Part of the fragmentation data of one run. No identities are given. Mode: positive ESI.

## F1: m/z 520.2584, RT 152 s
peak_mz Abund
223.1729 13
239.1602 13
321.0299 35
377.0893 81
433.1487 44
467.3898 16
485.3865 32
503.2306 100
503.4101 82
520.2572 43

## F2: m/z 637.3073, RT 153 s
peak_mz Abund
337.0229 7
393.0851 8
469.1157 5
525.1777 24
581.2392 71
637.3004 100

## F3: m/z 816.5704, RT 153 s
peak_mz Abund
286.3091 100
531.2623 3
546.3387 2
637.3102 3
654.3279 2
659.2707 4
659.3019 3
816.5734 28

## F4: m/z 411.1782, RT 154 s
peak_mz Abund
133.0651 56
195.1279 9
196.1266 9
309.2133 11
310.2154 17
327.0820 13
367.2102 8
369.1086 8
394.3554 34
411.1809 100

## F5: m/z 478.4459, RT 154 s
peak_mz Abund
88.1139 86
256.2625 5
418.1872 5
425.3375 2
478.4471 100

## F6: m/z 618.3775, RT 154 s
peak_mz Abund
88.1138 37
119.0852 1
339.2507 1
531.2740 6
618.3773 100

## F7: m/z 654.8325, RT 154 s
peak_mz Abund
337.0254 4
393.0876 4
469.1171 2
525.1806 12
526.1846 11
581.2424 39
582.2462 32
637.3041 77
638.3075 100
654.8274 3

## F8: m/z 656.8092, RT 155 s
peak_mz Abund
581.2419 34
582.2507 11
583.2491 36
584.2496 15
637.3052 100
638.3105 11
639.3123 84
640.3151 50
654.3304 16
656.8107 32

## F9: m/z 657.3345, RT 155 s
peak_mz Abund
528.1870 5
581.2399 7
582.2467 5
583.2470 10
584.2517 30
637.3052 17
638.3085 18
639.3121 4
640.3152 100
657.3328 32

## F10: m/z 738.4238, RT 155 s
peak_mz Abund
100.1140 1
101.1091 1
102.0923 1
102.1294 33
525.1741 1
581.2407 4
637.3039 11
659.2875 1
738.4200 100

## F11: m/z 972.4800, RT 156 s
peak_mz Abund
525.1810 3
581.2425 18
582.2444 2
637.3043 100
638.3096 15
654.3312 38
655.3357 6
972.4772 27

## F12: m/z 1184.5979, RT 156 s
peak_mz Abund
119.0856 2
397.2009 6
411.1797 3
531.2738 100
548.3000 12
637.3050 6
654.3294 2
1184.5941 45

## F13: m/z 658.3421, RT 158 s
peak_mz Abund
529.2003 5
583.2501 4
584.2535 13
585.2544 25
637.3093 5
638.3086 10
639.3144 10
640.3104 9
641.3188 100
658.3370 40

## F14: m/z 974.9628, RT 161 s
peak_mz Abund
531.2755 7
637.2997 86
638.3052 24
654.3227 6
655.3539 5
659.2865 100
660.2953 39
914.9484 5
931.4803 5
974.9506 85

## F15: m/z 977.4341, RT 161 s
peak_mz Abund
341.1506 15
369.2852 14
369.3027 22
553.2490 14
659.2694 24
659.2910 87
917.4950 37
917.5657 30
933.4508 12
977.4460 100

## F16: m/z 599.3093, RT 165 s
peak_mz Abund
69.0477 13
119.0864 18
263.1318 5
286.3100 24
397.2009 7
531.2750 64
539.2546 5
539.2774 8
564.5104 5
599.3102 100

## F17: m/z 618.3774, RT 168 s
peak_mz Abund
88.1139 51
531.2719 5
618.3784 100

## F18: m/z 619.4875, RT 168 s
peak_mz Abund
88.1134 12
89.1168 2
339.2513 10
532.2812 1
619.4901 100

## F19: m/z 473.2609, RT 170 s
peak_mz Abund
59.0633 12
88.1123 3
145.1031 4
288.1925 3
306.1896 6
353.2556 5
413.2720 15
414.2661 3
430.2991 2
473.2646 100

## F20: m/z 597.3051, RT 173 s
peak_mz Abund
59.0634 8
137.0592 7
403.3577 9
404.3618 31
455.1368 5
537.2871 5
544.3727 9
562.4915 7
579.4978 4
597.3081 100

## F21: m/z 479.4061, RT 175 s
peak_mz Abund
88.1128 100
89.1160 26
165.0895 3
419.3708 3
461.3406 5

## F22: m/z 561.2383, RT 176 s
peak_mz Abund
311.2506 1
378.9075 1
419.3792 1
463.3891 1
501.1180 1
525.4689 1
543.4630 3
543.4849 1
544.3860 1
561.2379 100

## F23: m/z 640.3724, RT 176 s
peak_mz Abund
102.1275 15
297.2773 29
554.2599 5
587.4918 7
605.4663 5
605.5115 10
623.4639 6
623.4960 5
623.5382 5
640.3801 100

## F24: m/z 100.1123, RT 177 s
peak_mz Abund
53.0419 3
54.8911 3
55.0573 100
55.9998 4
58.0683 7
83.0879 75
100.1147 90

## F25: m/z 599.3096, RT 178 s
peak_mz Abund
69.0463 21
119.0868 19
397.1953 8
531.2715 100
539.1877 9
546.4890 14
564.5096 17
581.4325 10
581.4614 8
599.3148 89

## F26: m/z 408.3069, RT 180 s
peak_mz Abund
149.0231 88
167.0341 12
206.1537 8
221.1768 44
250.1764 68
266.1734 27
362.3015 23
391.2857 57
406.2897 17
408.3080 100

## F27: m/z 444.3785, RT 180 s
peak_mz Abund
59.0627 37
315.1812 5
324.2241 3
357.3549 19
363.3653 3
381.3733 3
408.3842 5
409.3725 7
427.3831 3
444.3785 100

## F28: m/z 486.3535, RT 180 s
peak_mz Abund
88.1147 32
100.1134 7
101.1087 9
101.1182 3
383.2697 7
399.2483 4
451.3375 5
451.3675 5
469.3869 3
486.3577 100

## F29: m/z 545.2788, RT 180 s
peak_mz Abund
165.0332 4
183.0416 12
229.0022 27
273.1835 2
379.1079 10
435.1704 100
545.2783 46

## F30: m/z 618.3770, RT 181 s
peak_mz Abund
88.1134 53
184.0714 1
397.1978 1
531.2792 5
618.3793 100

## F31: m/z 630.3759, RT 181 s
peak_mz Abund
100.1138 15
119.0861 8
133.0666 2
235.1487 1
263.1281 3
307.1162 1
397.2027 6
411.1822 3
531.2727 51
630.3764 100

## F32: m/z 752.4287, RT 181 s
peak_mz Abund
88.1131 10
102.1246 4
356.3547 6
625.4353 2
632.3706 4
692.2820 3
692.3544 10
692.3969 12
735.4649 2
752.4278 100

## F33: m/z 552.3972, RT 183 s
peak_mz Abund
100.1117 3
119.0840 3
184.0731 31
297.2791 14
455.1358 2
511.2780 10
534.3831 5
535.3486 12
535.4302 4
552.4043 100

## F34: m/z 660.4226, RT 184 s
peak_mz Abund
88.1136 11
316.0948 5
369.2276 2
387.2409 3
455.3686 3
483.3696 3
573.3160 2
625.4682 6
643.4736 8
660.4240 100

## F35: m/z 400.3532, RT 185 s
peak_mz Abund
59.0629 65
88.1129 55
183.0815 12
271.1498 12
300.1615 11
359.2239 9
365.3376 23
383.2828 33
383.3620 19
400.3523 100

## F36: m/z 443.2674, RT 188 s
peak_mz Abund
309.2110 19
323.2249 100
341.2355 2
383.2481 24
443.2624 30

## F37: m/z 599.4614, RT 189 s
peak_mz Abund
219.1741 32
220.1770 38
221.1800 15
546.4965 1
581.4510 1
582.3781 5
599.4598 100

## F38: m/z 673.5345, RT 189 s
peak_mz Abund
329.2424 100
367.2796 20
389.2629 5
613.5004 4
673.5341 57

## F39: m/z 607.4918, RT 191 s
peak_mz Abund
323.2262 100
607.4957 90

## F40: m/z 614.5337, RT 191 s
peak_mz Abund
263.2366 26
281.2473 100
299.2604 28
317.2681 81
329.2412 17
330.2457 15
561.4855 35
579.4996 64
597.5101 56
614.5286 55

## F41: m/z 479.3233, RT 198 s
peak_mz Abund
59.0635 2
88.1137 100
89.1167 24
479.3246 9

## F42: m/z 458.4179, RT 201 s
peak_mz Abund
88.1137 100
338.1891 3
398.2977 12
458.4194 72

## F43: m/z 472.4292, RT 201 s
peak_mz Abund
102.1275 100
301.1414 8
371.1230 7
412.1833 11
413.1798 22
413.2655 57
414.2642 21
455.2269 57
455.3980 6
472.4331 78

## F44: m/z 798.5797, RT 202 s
peak_mz Abund
113.1325 2
149.0231 18
167.0337 6
261.1495 3
279.1592 9
391.2851 100
408.3109 4
798.5832 19

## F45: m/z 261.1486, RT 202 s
peak_mz Abund
98.9763 100
99.9788 44
139.9997 33
141.0060 40
159.0324 24
160.0258 15
160.0373 32
174.1154 9
174.1331 13
200.0607 15

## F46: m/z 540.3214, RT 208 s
peak_mz Abund
88.1133 49
133.0926 4
207.1755 3
251.2025 18
327.2071 4
385.2939 3
496.3050 5
505.4243 9
523.4313 9
540.3254 100

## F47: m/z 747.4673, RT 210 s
peak_mz Abund
177.0926 9
276.0996 8
357.3564 9
506.1789 14
506.1989 23
562.2509 27
618.3146 100
674.3785 40
730.4478 27
747.4694 87

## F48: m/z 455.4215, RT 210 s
peak_mz Abund
88.1132 16
413.2674 11
414.2700 100
420.3574 3
438.3669 4
455.4196 25

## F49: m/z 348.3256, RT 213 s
peak_mz Abund
86.0973 5
98.9852 8
112.0773 3
113.0598 4
176.9888 5
252.9973 6
254.9923 3
307.2816 16
331.0017 18
348.3261 100

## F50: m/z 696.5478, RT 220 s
peak_mz Abund
270.3139 9
284.2946 8
413.2656 100
524.2110 8
579.5443 8
581.5400 50
636.3282 22
636.4156 7
655.2921 20
696.5490 40

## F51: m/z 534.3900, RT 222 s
peak_mz Abund
88.1128 26
144.1534 3
270.3170 3
397.0450 9
427.0873 3
427.1103 3
439.1289 6
499.2528 3
516.4469 3
534.3906 100

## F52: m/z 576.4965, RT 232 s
peak_mz Abund
133.0980 2
261.2196 2
277.2159 2
279.2310 59
305.2496 3
447.3510 3
523.4524 6
541.4541 12
559.4691 94
576.4897 100

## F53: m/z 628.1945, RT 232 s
peak_mz Abund
207.0302 10
223.0627 29
266.9984 20
281.0478 19
341.0139 23
355.0689 78
371.1022 100
445.1166 27
593.1528 22
628.1921 81

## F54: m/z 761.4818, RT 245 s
peak_mz Abund
179.1064 5
219.1742 86
632.3306 2
688.3935 4
744.4551 12
761.4828 100

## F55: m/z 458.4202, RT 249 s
peak_mz Abund
88.1134 100
285.1719 2
286.1700 3
397.2950 3
398.2961 15
423.3814 2
458.4214 82

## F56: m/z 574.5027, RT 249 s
peak_mz Abund
227.1973 5
255.2308 4
349.3448 4
401.4116 9
419.4253 41
437.4358 100
465.4335 44
521.4547 8
539.4587 36
557.4727 98

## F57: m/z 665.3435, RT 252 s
peak_mz Abund
119.0863 17
133.0652 14
235.1465 7
237.1633 25
279.1232 7
307.1155 7
411.1816 14
429.1860 10
441.1914 7
665.3458 100

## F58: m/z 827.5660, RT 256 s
peak_mz Abund
100.1142 6
184.0734 9
391.2834 7
436.3481 8
437.1944 8
437.3444 8
664.3641 6
669.4988 6
767.4614 41
827.5690 100

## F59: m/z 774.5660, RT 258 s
peak_mz Abund
184.0726 21
756.5488 80
774.5590 100

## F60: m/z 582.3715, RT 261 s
peak_mz Abund
88.1135 34
137.0613 3
303.2240 2
403.3597 14
413.3266 6
431.3408 6
565.3712 2
565.4106 5
580.5975 2
582.3697 100

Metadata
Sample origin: Homo sapiens
Method: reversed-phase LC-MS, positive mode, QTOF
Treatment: peak exercise
Material: plasma
Clinical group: scleroderma with PAH
Title: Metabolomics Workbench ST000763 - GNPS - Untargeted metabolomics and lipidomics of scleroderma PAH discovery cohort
